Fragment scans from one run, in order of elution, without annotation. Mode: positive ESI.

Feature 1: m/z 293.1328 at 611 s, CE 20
mz[41.0377]=97
mz[43.0299]=85
mz[43.0536]=100
mz[44.0501]=76
mz[93.0688]=79
mz[115.0497]=82
mz[132.0760]=85
mz[145.9492]=72
mz[172.0149]=82
mz[233.0766]=75

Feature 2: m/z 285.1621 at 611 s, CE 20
mz[45.0319]=36
mz[55.0529]=29
mz[57.0689]=100
mz[71.0847]=31
mz[73.0259]=39
mz[119.0837]=28
mz[180.1715]=32
mz[192.0925]=37
mz[270.0686]=35
mz[285.1582]=30

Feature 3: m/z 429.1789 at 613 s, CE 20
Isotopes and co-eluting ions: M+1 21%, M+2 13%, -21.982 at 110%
mz[43.0163]=20
mz[62.0593]=19
mz[67.0564]=34
mz[109.1015]=20
mz[163.1087]=29
mz[183.1123]=21
mz[217.1573]=32
mz[341.1686]=20
mz[342.1636]=27
mz[429.1801]=100

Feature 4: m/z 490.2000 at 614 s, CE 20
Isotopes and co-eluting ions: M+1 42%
mz[62.0591]=59
mz[67.0602]=55
mz[69.0691]=75
mz[112.0727]=90
mz[169.0621]=79
mz[211.1480]=66
mz[214.0566]=63
mz[217.1537]=70
mz[277.2109]=59
mz[314.1706]=100

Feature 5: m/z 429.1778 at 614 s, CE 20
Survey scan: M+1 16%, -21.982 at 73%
mz[55.0644]=14
mz[61.0391]=22
mz[68.0553]=14
mz[121.0629]=21
mz[148.1182]=14
mz[151.0728]=16
mz[193.1196]=41
mz[222.0796]=14
mz[253.0950]=15
mz[429.1793]=100

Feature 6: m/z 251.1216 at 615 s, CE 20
mz[43.0163]=77
mz[55.0541]=92
mz[57.0676]=100
mz[59.0400]=55
mz[70.0729]=60
mz[79.0524]=81
mz[129.0678]=63
mz[135.0401]=70
mz[145.9623]=55
mz[162.0984]=67

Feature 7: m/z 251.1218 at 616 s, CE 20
mz[41.0380]=100
mz[65.0373]=35
mz[81.0700]=34
mz[91.0524]=55
mz[110.1023]=33
mz[135.0780]=53
mz[154.0547]=37
mz[168.9783]=33
mz[169.1022]=40
mz[208.0543]=37

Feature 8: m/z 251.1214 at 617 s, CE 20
mz[41.0388]=49
mz[43.0538]=55
mz[45.0331]=40
mz[53.0380]=34
mz[54.0363]=37
mz[57.0684]=100
mz[69.0693]=34
mz[143.0830]=39
mz[149.9431]=42
mz[162.1311]=47

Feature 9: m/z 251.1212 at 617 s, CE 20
mz[43.0173]=68
mz[53.0372]=100
mz[54.0463]=56
mz[56.0485]=60
mz[67.0607]=54
mz[72.0859]=52
mz[79.0510]=73
mz[105.0665]=54
mz[135.0802]=62
mz[216.0454]=68

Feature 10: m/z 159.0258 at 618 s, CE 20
mz[43.0536]=100
mz[72.9356]=66
mz[85.0278]=63
mz[98.9596]=21
mz[144.0892]=61

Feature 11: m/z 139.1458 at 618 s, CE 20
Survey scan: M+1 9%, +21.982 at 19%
mz[43.0173]=100
mz[47.1836]=17
mz[49.2495]=17
mz[49.6330]=17
mz[52.8640]=17
mz[54.8199]=17
mz[65.4981]=17
mz[68.5995]=17
mz[73.8163]=17
mz[77.1701]=17

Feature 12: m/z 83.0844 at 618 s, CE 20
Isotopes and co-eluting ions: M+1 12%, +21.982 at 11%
mz[47.3717]=100
mz[47.3868]=100
mz[50.0858]=100
mz[52.1363]=100
mz[53.4599]=100
mz[56.8706]=100
mz[73.1359]=100
mz[73.2193]=100
mz[77.7095]=100
mz[81.1043]=100

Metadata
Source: Homo sapiens
Instrument: Bruker TIMS tof MS
Preparation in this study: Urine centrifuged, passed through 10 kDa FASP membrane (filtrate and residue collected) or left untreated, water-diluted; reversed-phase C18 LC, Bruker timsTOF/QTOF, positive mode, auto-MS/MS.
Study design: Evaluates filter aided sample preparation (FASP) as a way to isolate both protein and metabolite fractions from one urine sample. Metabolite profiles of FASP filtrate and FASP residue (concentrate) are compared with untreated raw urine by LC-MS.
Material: urine
Extract: untreated raw urine
Sample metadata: sample source: Urine; factor: Metabolite peak Area
Project: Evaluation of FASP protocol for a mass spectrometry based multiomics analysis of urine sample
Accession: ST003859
